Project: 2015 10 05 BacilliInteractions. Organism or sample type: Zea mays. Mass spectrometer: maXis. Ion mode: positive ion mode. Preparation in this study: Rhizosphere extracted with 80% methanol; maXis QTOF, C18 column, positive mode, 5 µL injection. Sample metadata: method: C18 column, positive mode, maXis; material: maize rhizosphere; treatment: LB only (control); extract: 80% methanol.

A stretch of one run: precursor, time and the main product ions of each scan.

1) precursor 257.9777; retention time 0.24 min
192.8792   100, 218.9312   97, 136.9216   61, 210.8888   60, 84.9590   50, 210.9413   46, 154.9327   44, 227.9380   42, 228.9007   40, 198.9422   34, 176.8830   34, 110.0112   30, 172.9463   28, 212.9228   28, 200.9280   28, 246.9085   28, 219.9293   27, 216.9525   25, 111.0137   25, 176.9020   24, 155.8968   23, 204.8972   23

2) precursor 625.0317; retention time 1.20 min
622.0287   100, 623.0317   35, 540.0037   15, 477.9905   6, 475.9937   5, 393.9689   5, 558.0161   5, 331.9540   4, 541.0077   3, 455.9872   3, 413.9776   3, 415.9732   3, 351.9614   2

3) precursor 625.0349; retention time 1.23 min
622.0283   100, 623.0310   33, 540.0049   13, 477.9890   6, 558.0148   5, 475.9936   4, 541.0081   4, 455.9869   4, 393.9716   3, 331.9540   3, 413.9749   2, 351.9591   2

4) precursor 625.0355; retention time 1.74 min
622.0285   100, 623.0304   37, 540.0040   13, 477.9883   6, 475.9926   4, 393.9699   4, 455.9861   4, 541.0060   3, 558.0130   3, 415.9727   3, 331.9523   2, 413.9785   2

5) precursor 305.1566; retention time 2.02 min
305.1586   100, 213.1324   15, 118.9713   12, 272.8818   12, 157.0992   11, 256.9017   11, 231.0999   10, 218.9043   10, 109.0303   10, 263.8957   10, 142.0528   10, 125.0643   10, 153.0835   10, 172.9479   10, 201.8611   10, 220.9760   10, 145.0135   9, 235.0765   9, 132.0552   9, 200.8905   9, 117.9672   9, 123.0413   9

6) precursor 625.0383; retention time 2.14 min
622.0279   100, 623.0314   32, 540.0047   19, 477.9885   8, 558.0163   5, 393.9721   5, 541.0074   4, 331.9526   4, 475.9943   3, 455.9873   3, 415.9749   3, 413.9752   2, 351.9600   2

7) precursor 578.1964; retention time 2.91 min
203.0823   100, 157.0769   34, 342.1448   28, 204.0830   24, 196.0592   19, 325.1176   17, 140.0715   11, 150.0570   8, 214.0726   7, 138.0548   7, 307.1148   7, 343.1467   7, 188.0714   6, 110.0618   5, 224.0595   5, 281.1231   5, 578.1925   5, 376.1255   5, 367.2052   5, 557.3021   4, 86.0602   4, 225.0749   4

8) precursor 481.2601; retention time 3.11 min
481.2593   100, 254.0998   11, 327.0747   10, 186.1127   8, 209.0621   8, 389.8857   7, 306.0513   6, 231.0845   6, 235.9760   6, 242.7337   6, 408.8846   6, 133.0324   6, 173.1020   6, 348.0578   6, 136.0789   6, 370.1215   6, 163.0836   6, 177.0056   6, 181.1213   6, 345.9727   6, 152.1034   5, 272.1397   5

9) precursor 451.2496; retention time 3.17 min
451.2507   100, 147.0532   17, 275.1095   15, 180.0820   15, 119.0840   14, 431.0886   13, 161.1370   13, 449.2350   12, 321.0709   12, 209.9571   11, 125.0594   11, 143.9499   11, 332.9800   11, 187.1129   10, 364.0838   10, 125.9918   10, 287.9790   10, 315.0273   10, 219.0798   10, 318.1154   10, 197.9927   10, 241.1001   10

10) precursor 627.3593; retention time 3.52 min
624.0319   100, 627.3575   48, 625.0282   29, 542.0095   28, 203.0462   20, 185.1410   15, 201.1272   15, 182.0564   14, 471.1142   14, 599.3605   14, 371.1589   14, 489.1316   13, 496.0284   13, 266.0995   12, 445.1395   12, 623.0322   12, 161.0639   12, 373.3070   12, 420.0885   12, 499.5771   12, 218.1069   12, 528.5413   12

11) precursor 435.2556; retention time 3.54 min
435.2537   100, 433.2391   21, 116.0744   13, 148.0966   10, 189.1281   10, 172.0886   9, 271.0880   9, 105.0746   9, 135.1182   9, 276.9428   9, 269.1568   9, 291.0507   9, 277.0818   9, 327.0604   9, 179.0909   9, 355.1121   8, 219.0357   8, 310.9192   8, 264.9947   8, 289.9866   8, 315.0979   8, 348.0208   8

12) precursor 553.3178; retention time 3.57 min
553.3174   100, 551.3021   29, 251.1407   22, 397.0395   21, 259.0985   19, 93.0698   15, 189.0405   15, 267.0342   15, 231.1359   14, 109.0281   13, 159.1167   13, 537.0444   13, 234.0011   13, 109.0655   13, 218.0745   13, 254.0002   13, 447.7500   13, 175.0431   13, 454.1887   13, 215.0959   12, 386.8648   12, 320.1185   12

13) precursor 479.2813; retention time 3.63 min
479.2818   100, 477.2640   22, 272.0840   10, 137.0560   9, 166.0517   8, 418.1524   7, 125.0296   7, 337.1361   7, 213.0916   6, 477.7137   6, 181.0010   6, 117.0726   6, 164.9245   6, 176.0732   6, 321.1118   6, 426.7364   6, 314.9744   6, 460.1274   6, 201.0623   6, 262.8855   6, 211.1342   6, 311.1120   6

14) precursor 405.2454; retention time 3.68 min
405.2440   100, 403.2281   21, 125.0651   6, 251.1061   6, 120.0819   6, 107.0175   5, 173.0980   5, 191.0605   5, 275.0699   5, 194.0816   5, 238.1004   5, 250.1933   5, 183.1417   5, 153.0735   5, 131.0882   5, 161.0607   5, 215.1463   5, 235.1521   5, 143.0377   5, 283.1443   5, 313.0049   5, 160.1240   4

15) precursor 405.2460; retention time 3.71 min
405.2452   100, 403.2282   46, 173.0778   15, 225.0620   12, 359.0655   11, 116.0744   11, 227.1153   10, 261.1154   10, 294.1113   10, 247.0771   10, 387.0246   10, 187.1145   10, 283.0289   10, 313.9519   10, 119.0917   9, 220.0313   9, 226.9954   9, 230.1576   9, 190.1383   9, 253.1654   9, 135.1251   9, 85.0268   9

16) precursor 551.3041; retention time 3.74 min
551.3014   100, 549.2836   11, 172.0946   10, 282.1150   9, 222.0769   8, 151.0851   8, 252.1185   8, 386.9628   8, 323.1708   7, 367.6701   7, 389.2455   7, 505.0176   7, 95.0326   7, 112.0886   7, 185.0950   7, 387.2366   7, 524.7540   7, 251.1660   7, 320.0795   7, 349.1901   7, 143.0853   7, 503.0670   7

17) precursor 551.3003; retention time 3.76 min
551.3000   100, 136.0789   19, 387.0959   15, 367.0499   15, 121.1037   14, 133.0920   13, 314.1280   13, 549.2847   13, 263.1111   13, 233.0004   13, 451.0755   12, 186.1098   12, 244.0302   12, 369.2003   12, 427.2375   12, 169.0583   11, 199.1105   11, 470.0444   11, 231.1034   11, 279.1358   11, 312.1051   11, 383.0031   11

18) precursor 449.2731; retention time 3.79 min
449.2705   100, 233.0804   16, 447.2563   16, 172.0989   13, 219.1474   11, 127.0428   11, 111.1203   11, 157.0619   10, 171.1118   10, 239.0000   10, 164.1135   10, 233.1351   9, 189.1279   9, 177.0876   9, 276.0764   9, 375.1875   9, 406.4879   9, 352.3851   9, 361.1080   9, 393.9317   9, 415.1518   9, 149.1169   8

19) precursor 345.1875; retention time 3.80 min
273.1676   100, 345.1875   69, 343.1655   13, 274.1723   11, 135.1227   7, 215.1279   6, 199.0684   5, 272.1522   5, 125.0629   4, 324.0899   4, 217.1828   4, 206.1192   4, 173.0654   4, 267.0588   4, 123.0817   4, 171.1145   4, 133.0662   4, 95.0849   4, 153.0661   4, 221.0765   4, 174.0423   4, 288.2016   4

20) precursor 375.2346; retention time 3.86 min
375.2344   100, 133.1012   26, 373.2196   16, 166.0531   12, 161.0562   11, 202.0332   11, 191.1127   11, 300.9770   11, 328.1542   11, 257.1748   10, 193.8352   10, 214.1289   10, 283.1878   10, 299.1654   10, 352.6611   10, 239.0585   10, 184.1197   10, 111.0658   9, 269.1198   9, 298.3166   9, 263.1337   9, 175.0799   9

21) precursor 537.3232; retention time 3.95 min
537.3227   100, 535.3196   29, 172.0968   18, 309.1653   18, 95.0860   13, 500.1877   12, 116.0765   12, 448.0783   11, 147.0580   10, 109.0676   10, 343.1126   10, 175.0751   10, 217.1261   10, 147.0869   9, 211.7904   9, 229.1380   9, 255.0946   9, 313.1808   9, 334.1617   9, 203.1822   9, 285.1418   9, 309.0603   9

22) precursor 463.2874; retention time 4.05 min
463.2849   100, 461.2711   35, 271.0985   18, 201.0960   17, 212.1087   14, 162.0645   13, 461.1775   13, 121.0699   13, 321.1508   12, 394.2198   12, 146.0855   11, 296.1742   11, 301.1563   11, 167.0890   11, 221.0824   11, 226.0289   11, 331.1358   11, 390.1291   11, 391.0171   11, 410.1801   10, 199.1279   10, 253.0600   10

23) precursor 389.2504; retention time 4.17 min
389.2503   100, 387.2347   49, 249.0625   3, 133.0668   2, 197.0427   2, 387.1785   2, 254.9248   2, 254.1271   2, 331.8237   2, 179.0889   1, 271.1520   1, 283.1622   1, 149.0250   1, 165.1135   1, 201.0933   1, 261.1091   1, 133.0990   1, 237.1565   1, 183.0153   1, 213.0684   1, 239.0678   1, 254.1017   1

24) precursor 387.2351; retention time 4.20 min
387.2354   100, 315.1502   4, 159.1193   4, 121.0996   4, 123.1250   4, 189.0805   4, 207.0490   4, 219.0180   3, 144.1074   3, 257.1501   3, 308.0650   3, 143.0710   3, 151.0778   3, 105.0685   3, 218.1069   3, 304.1483   3, 125.0585   3, 271.8939   3, 329.9648   3, 293.0794   3, 369.1125   3, 135.0442   3

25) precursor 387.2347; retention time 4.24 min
387.2334   100, 200.9298   21, 159.1118   21, 267.1707   20, 209.0104   18, 173.0549   18, 201.0932   18, 318.9493   18, 233.0714   17, 245.1931   17, 308.9310   16, 106.0674   16, 385.1692   16, 102.0660   16, 148.1210   16, 186.9905   16, 268.9546   16, 292.0181   15, 190.0615   15, 250.0581   15, 123.0941   15, 161.1269   15

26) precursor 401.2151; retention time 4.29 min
329.1926   100, 401.2121   59, 115.9591   39, 330.1966   27, 331.2077   20, 327.0063   19, 116.9705   16, 133.9720   15, 271.1501   14, 315.1048   13, 179.0579   12, 170.0540   11, 291.9637   11, 93.0726   11, 107.0895   11, 178.1263   11, 225.1152   10, 95.0849   10, 167.0685   10, 330.1344   10, 194.0816   10, 117.9640   10

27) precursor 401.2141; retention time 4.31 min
329.1922   100, 401.2110   52, 330.1926   36, 331.2058   33, 255.0787   22, 173.0776   22, 115.9573   18, 133.9690   16, 163.0430   15, 311.9452   14, 352.1834   13, 327.2257   13, 97.0316   12, 179.0775   12, 239.1550   12, 261.0704   12, 275.1422   12, 329.2464   12, 225.1230   12, 109.0240   12, 215.1004   12, 120.0100   11

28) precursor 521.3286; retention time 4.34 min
521.3295   100, 172.0949   14, 185.0950   12, 367.2661   11, 380.1333   11, 117.0748   11, 341.0682   11, 320.0297   9, 192.9892   9, 276.0634   9, 231.1511   9, 335.0549   9, 151.0778   9, 286.0356   9, 462.7412   9, 189.1226   8, 503.3258   8, 260.1334   8, 303.1194   8, 377.2548   8, 135.0443   8, 174.1001   8

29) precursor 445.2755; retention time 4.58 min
445.2765   100, 373.2068   2, 362.2105   2, 313.2264   2, 179.0907   2, 443.1740   2, 153.0931   2, 217.1241   2, 272.1068   2, 279.9383   2, 364.1898   2, 117.0704   1, 363.3821   1, 206.1058   1, 205.1215   1, 271.1513   1, 325.0389   1, 315.1753   1, 199.1076   1, 201.0790   1, 362.7722   1, 298.9177   1

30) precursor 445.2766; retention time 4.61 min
445.2759   100, 172.0991   6, 319.1516   4, 258.1329   4, 107.0833   4, 187.1590   4, 145.0684   3, 137.0245   3, 169.1022   3, 324.8491   3, 142.9497   3, 265.1531   3, 387.1620   3, 367.1973   3, 376.8090   3, 178.1050   3, 257.0926   3, 373.2122   3, 384.2024   3, 196.0949   3, 357.7834   3, 145.1091   3

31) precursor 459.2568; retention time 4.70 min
387.2349   100, 459.2584   60, 172.0979   18, 389.2554   18, 388.2338   16, 457.1809   14, 399.2056   14, 213.1700   12, 424.3126   11, 261.1605   11, 107.0525   10, 320.2146   10, 120.0667   10, 377.1196   10, 99.0396   10, 378.1473   10, 151.1223   10, 157.0968   10, 237.1626   10, 131.0858   10, 194.8802   10, 387.1661   10

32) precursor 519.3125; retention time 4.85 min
519.3115   100, 447.2929   88, 448.2952   10, 133.0991   8, 302.1310   6, 332.2513   6, 285.1419   6, 487.7651   6, 124.0489   5, 417.1151   5, 269.2025   5, 97.0689   5, 177.1248   5, 367.2242   5, 470.0274   5, 140.0550   5, 192.1091   5, 128.1073   5, 151.0289   5, 501.2227   5, 137.1007   5, 170.0499   5

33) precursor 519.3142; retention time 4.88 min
519.3129   100, 447.2924   71, 448.2981   19, 449.2954   3, 517.2750   3, 155.0749   3, 172.1277   3, 139.1201   3, 109.1049   3, 402.0667   3, 447.2445   3, 383.9063   3, 99.0455   3, 259.1401   3, 328.1254   3, 426.7691   3, 177.1273   3, 175.1150   3, 131.0881   3, 145.0995   3, 347.0903   3, 367.8949   3

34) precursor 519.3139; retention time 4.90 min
519.3139   100, 447.2927   51, 448.2948   19, 172.0990   3, 475.1186   2, 145.1020   2, 125.0607   2, 167.1122   2, 331.1371   2, 292.1710   2, 245.1589   2, 413.2664   2, 113.0632   2, 123.0919   2, 399.1734   2, 419.1721   2, 516.2102   2, 403.1389   2, 154.0615   2, 209.0075   2, 130.0907   2, 171.0131   2

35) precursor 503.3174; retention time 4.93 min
503.3186   100, 230.0491   4, 107.9699   3, 164.1493   3, 111.0847   3, 418.4032   3, 95.0869   3, 161.0134   3, 143.0913   3, 241.1689   3, 501.2627   3, 161.0992   3, 219.0710   3, 439.3313   3, 216.1411   3, 227.1064   3, 243.0854   3, 392.2921   3, 238.8926   3, 305.0575   3, 173.0733   2, 192.0650   2

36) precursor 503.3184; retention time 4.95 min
503.3182   100, 501.2935   3, 410.7279   2, 371.1817   2, 283.1409   2, 327.1573   2, 175.1524   2, 99.0454   2, 189.1416   2, 203.1793   2, 195.1466   2, 243.1830   2, 403.0759   2, 501.3653   2, 167.1096   2, 213.1292   2, 288.9041   2, 348.0725   2, 201.1017   2, 218.1185   2, 333.8548   2, 429.2701   2

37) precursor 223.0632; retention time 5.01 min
209.0114   100, 207.0317   56, 191.0022   30, 191.9987   18, 211.0081   18, 210.0114   17, 93.9638   15, 108.0442   14, 169.0375   13, 196.9840   13, 168.9212   13, 151.0361   12, 217.0041   12, 180.9848   11, 117.0123   11, 164.9843   11, 181.9811   11, 182.9065   11, 88.9578   11, 123.1139   11, 182.0911   11, 139.0028   10

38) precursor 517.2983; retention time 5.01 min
517.2966   100, 445.2763   80, 446.2794   42, 447.2908   14, 110.1061   9, 446.3535   7, 384.1711   7, 186.1133   6, 357.1068   6, 409.1297   6, 164.9251   6, 228.1020   6, 133.1063   6, 259.1528   6, 273.1737   6, 298.1242   6, 141.0708   6, 273.1113   6, 277.1113   6, 452.1316   6, 317.7856   6, 515.0886   6

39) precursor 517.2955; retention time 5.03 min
445.2773   100, 517.2984   58, 446.2812   21, 447.2864   17, 173.0848   10, 231.0301   8, 137.1060   7, 495.7714   7, 105.0725   7, 306.2635   7, 133.0865   7, 372.2205   7, 119.0822   6, 124.0776   6, 443.2599   6, 464.4447   6, 205.0910   6, 247.1687   6, 444.6716   6, 500.4927   6, 474.1526   6, 227.1842   6

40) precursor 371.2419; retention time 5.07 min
371.2391   100, 329.1895   32, 285.0880   13, 325.1359   13, 141.1276   12, 97.1021   11, 125.0896   10, 145.0995   10, 190.1163   10, 212.1192   10, 248.9150   10, 281.1073   9, 140.0479   9, 158.0277   9, 276.9774   9, 214.9734   9, 248.1157   9, 255.1835   9, 265.0334   8, 265.0691   8, 180.1086   8, 212.1667   8

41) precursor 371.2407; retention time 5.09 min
371.2406   100, 329.1877   13, 297.9944   11, 167.1096   11, 157.0918   11, 124.0858   10, 124.9918   10, 149.0975   10, 256.8728   10, 313.0226   9, 333.9494   9, 233.0805   9, 268.8696   9, 165.1106   9, 133.1012   9, 189.1444   9, 198.8994   9, 276.9825   9, 288.9819   8, 211.1544   8, 118.9820   8, 235.1156   8

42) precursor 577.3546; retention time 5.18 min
577.3537   100, 505.3329   37, 506.3397   8, 575.3051   5, 141.0567   3, 349.1936   3, 198.1409   3, 480.9607   3, 124.0865   2, 134.1100   2, 541.1851   2, 207.0775   2, 273.9828   2, 188.0740   2, 423.2278   2, 123.0455   2, 294.8823   2, 291.1048   2, 369.4294   2, 573.2120   2, 186.9741   2, 268.1270   2

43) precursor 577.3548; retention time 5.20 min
577.3549   100, 505.3339   46, 506.3344   13, 508.3391   3, 118.0966   2, 505.4403   2, 291.6818   2, 345.1927   2, 507.2942   2, 163.1217   2, 227.1272   2, 113.0589   2, 385.2193   2, 444.2650   2, 505.1470   2, 575.3091   2, 185.1192   2, 219.0530   2, 281.0572   2, 539.2422   2, 131.0676   2, 99.0426   2

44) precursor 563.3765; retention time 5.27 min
561.3603   100, 563.3741   69, 560.8890   5, 233.1201   5, 561.5869   4, 153.0981   4, 441.1112   4, 297.1264   4, 306.8624   4, 227.0790   4, 309.1828   4, 227.0345   4, 403.9469   4, 167.0712   4, 329.9324   4, 446.0355   4, 172.0965   4, 109.0988   3, 239.1539   3, 504.2004   3, 189.0652   3, 545.3190   3

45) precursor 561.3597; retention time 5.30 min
561.3598   100, 172.0951   4, 446.8925   2, 296.1334   2, 495.0564   2, 241.0825   2, 277.0951   2, 519.6520   2, 140.0692   2, 482.2002   2, 341.1784   2, 346.1615   2, 500.2084   2, 119.0883   2, 473.8629   2, 116.1130   2, 558.3041   2, 200.9834   2, 369.9305   2, 402.2066   2, 306.0410   2, 558.7910   2

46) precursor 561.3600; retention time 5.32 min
561.3575   100, 172.0990   5, 371.2354   4, 508.0648   4, 189.1718   3, 133.1047   3, 158.0827   3, 182.0403   3, 193.0057   3, 303.1505   3, 255.1169   3, 326.1872   3, 87.0498   3, 493.2646   3, 227.1183   3, 100.1129   3, 186.1161   3, 311.1435   3, 149.1266   3, 209.1196   3, 480.2025   3, 124.0865   3

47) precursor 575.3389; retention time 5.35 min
575.3376   100, 503.3188   46, 504.3186   19, 88.0619   8, 109.0572   7, 498.1870   7, 505.3265   7, 166.0857   7, 409.0494   6, 164.9168   6, 253.1233   6, 330.0731   6, 450.0753   6, 329.1959   5, 263.1401   5, 316.9498   5, 472.0682   5, 385.1188   5, 288.8602   5, 286.1061   5, 328.1650   5, 387.2443   5

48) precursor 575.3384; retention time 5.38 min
575.3384   100, 503.3211   45, 504.3228   14, 505.3634   8, 339.0188   7, 102.0739   7, 189.0488   7, 573.0554   7, 138.1720   6, 539.2756   6, 505.3279   6, 275.0766   6, 251.1125   6, 460.9808   6, 443.2791   6, 545.8019   6, 241.0671   6, 339.0627   5, 532.1948   5, 396.9724   5, 504.2585   5, 172.1035   5

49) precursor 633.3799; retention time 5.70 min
633.3815   100, 561.3603   45, 562.3683   14, 303.1745   10, 329.1542   10, 243.3007   10, 563.3683   10, 97.1001   10, 349.1972   10, 546.9911   9, 227.1151   9, 266.2030   9, 281.1704   8, 295.1895   8, 175.0719   8, 395.8794   8, 425.7632   8, 323.1526   8, 542.9949   8, 230.1275   7, 298.1242   7, 433.1961   7

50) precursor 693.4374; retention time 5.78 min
693.4372   100, 621.4161   16, 622.4269   4, 131.0703   2, 445.1705   2, 465.3189   2, 690.8802   2, 473.1269   2, 690.5302   2, 516.6509   1, 237.1270   1, 133.0851   1, 172.1171   1, 623.4263   1, 357.0695   1, 416.2786   1, 532.6209   1, 624.4100   1, 119.0882   1, 284.9301   1, 319.1551   1, 564.7089   1

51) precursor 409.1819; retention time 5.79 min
409.1831   100, 205.1194   13, 110.0381   10, 210.0865   9, 176.9235   8, 257.0128   8, 136.0742   8, 263.0981   8, 228.9375   7, 287.9282   7, 242.8822   7, 193.0719   7, 376.0390   7, 206.1276   7, 309.1347   7, 267.1349   7, 267.1576   7, 211.0936   6, 294.1486   6, 324.1757   6, 217.1388   6, 196.0391   6

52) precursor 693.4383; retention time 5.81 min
693.4379   100, 621.4206   13, 622.4203   6, 173.1359   2, 144.0796   2, 189.1088   2, 183.0555   2, 331.2153   1, 262.2216   1, 289.1372   1, 131.0766   1, 571.9702   1, 101.0640   1, 253.1674   1, 658.4875   1, 163.0582   1, 249.1267   1, 623.4174   1, 172.1023   1, 385.2240   1, 511.7908   1, 146.1119   1

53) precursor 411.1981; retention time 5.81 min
411.1985   100, 409.1813   11, 98.9762   3, 121.1080   3, 207.1003   2, 328.1901   2, 259.8863   2, 116.0700   2, 193.9431   2, 79.8802   2, 316.8647   2, 270.9929   2, 333.1467   2, 181.0971   2, 130.0838   2, 277.0537   2, 355.1969   2, 369.1695   2, 114.0950   2, 128.9863   2, 243.1333   2, 151.1167   2

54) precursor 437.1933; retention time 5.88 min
437.1931   100, 229.1273   3, 111.1182   3, 303.1192   3, 435.2377   3, 394.1566   3, 216.9924   3, 391.2372   3, 391.1389   3, 93.0716   3, 427.2414   3, 279.2037   3, 116.9910   3, 194.0871   3, 364.1785   3, 272.1462   3, 338.1259   3, 125.9962   2, 230.1997   2, 136.0882   2, 250.9359   2, 284.1320   2

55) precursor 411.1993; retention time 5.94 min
411.1994   100, 173.1386   13, 124.0898   9, 409.1779   9, 140.9882   7, 171.1534   7, 139.0872   7, 409.1137   7, 135.1135   7, 312.1472   7, 324.7666   6, 299.2066   6, 310.0957   6, 158.9211   6, 211.1629   6, 345.1410   6, 281.1818   6, 320.1575   6, 340.8379   6, 111.0742   6, 153.0956   6, 313.2268   6

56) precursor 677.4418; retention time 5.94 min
677.4442   100, 674.4565   5, 176.1337   4, 146.0951   4, 117.0897   4, 83.0891   4, 400.8477   4, 327.1752   4, 424.1731   4, 289.1643   4, 353.1354   3, 217.0861   3, 281.1739   3, 293.8691   3, 567.3248   3, 197.1124   3, 339.0002   3, 367.1401   3, 511.2693   3, 221.1415   3, 612.0576   3, 135.1135   3

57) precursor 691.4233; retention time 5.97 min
691.4230   100, 619.4056   16, 621.4258   8, 162.1252   6, 89.0610   5, 526.2349   5, 221.0499   5, 600.4996   5, 166.0908   5, 411.1953   5, 562.0790   4, 365.0327   4, 283.1676   4, 427.8540   4, 117.0903   4, 285.1718   4, 389.6540   4, 200.9522   4, 388.0312   4, 400.8039   4, 288.1577   4, 118.0925   4

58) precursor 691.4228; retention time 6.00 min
691.4205   100, 619.4013   13, 688.4338   10, 408.0124   8, 621.4109   7, 155.0946   7, 535.0647   7, 686.3464   7, 381.7122   7, 365.0858   7, 405.1821   7, 406.7965   6, 373.8369   6, 558.7292   6, 124.0854   6, 361.9584   6, 379.2961   6, 316.1396   6, 358.1557   6, 331.1610   6, 401.8234   6, 437.0073   6

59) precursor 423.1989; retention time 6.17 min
423.1982   100, 210.0850   14, 110.0351   8, 123.0417   7, 125.1029   5, 191.1430   5, 318.8640   5, 101.0600   4, 209.1324   4, 183.1067   4, 149.0489   4, 215.0696   4, 105.0358   4, 164.0855   4, 293.0824   4, 355.1895   4, 147.0483   4, 398.1931   4, 313.2065   4, 169.1255   4, 200.9241   4, 356.2057   4

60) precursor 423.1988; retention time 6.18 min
423.1981   100, 210.0840   11, 110.0331   7, 123.0408   6, 405.3503   4, 176.0862   4, 142.9499   4, 155.0031   4, 95.0869   3, 274.8885   3, 317.0913   3, 130.0883   3, 237.1594   3, 205.1109   3, 318.2288   3, 235.1581   3, 314.8775   3, 131.0744   3, 173.0641   3, 222.0916   3, 347.2162   3, 229.1993   3

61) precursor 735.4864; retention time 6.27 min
735.4835   100, 188.0985   7, 132.0847   6, 411.0139   6, 686.6851   5, 166.0882   5, 627.0468   4, 359.1309   4, 675.4675   4, 135.0790   4, 597.0745   4, 169.0789   4, 367.8947   4, 173.0810   4, 300.9837   4, 87.0442   4, 108.0132   4, 483.3049   4, 690.6999   4, 677.4583   4, 582.2612   4, 99.0434   4

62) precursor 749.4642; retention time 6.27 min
749.4678   100, 677.4477   10, 476.8924   5, 678.4393   5, 157.0643   5, 171.0780   5, 281.2072   4, 129.0450   4, 679.4633   4, 164.9244   4, 468.2786   4, 510.2178   4, 658.2631   4, 144.0786   4, 272.2085   4, 509.0509   4, 141.0354   4, 558.0340   4, 653.1974   4, 172.1005   4, 232.1252   4, 449.6956   4

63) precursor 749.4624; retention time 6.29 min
749.4627   100, 677.4433   18, 129.0537   15, 172.0973   14, 401.8951   9, 481.4054   6, 424.2426   6, 190.1245   6, 199.1216   6, 205.1052   6, 689.1620   6, 340.9797   6, 367.1561   6, 505.1378   6, 381.3084   6, 408.8000   6, 391.1742   5, 420.3204   5, 710.3776   5, 728.3798   5, 371.1700   5, 644.0121   5
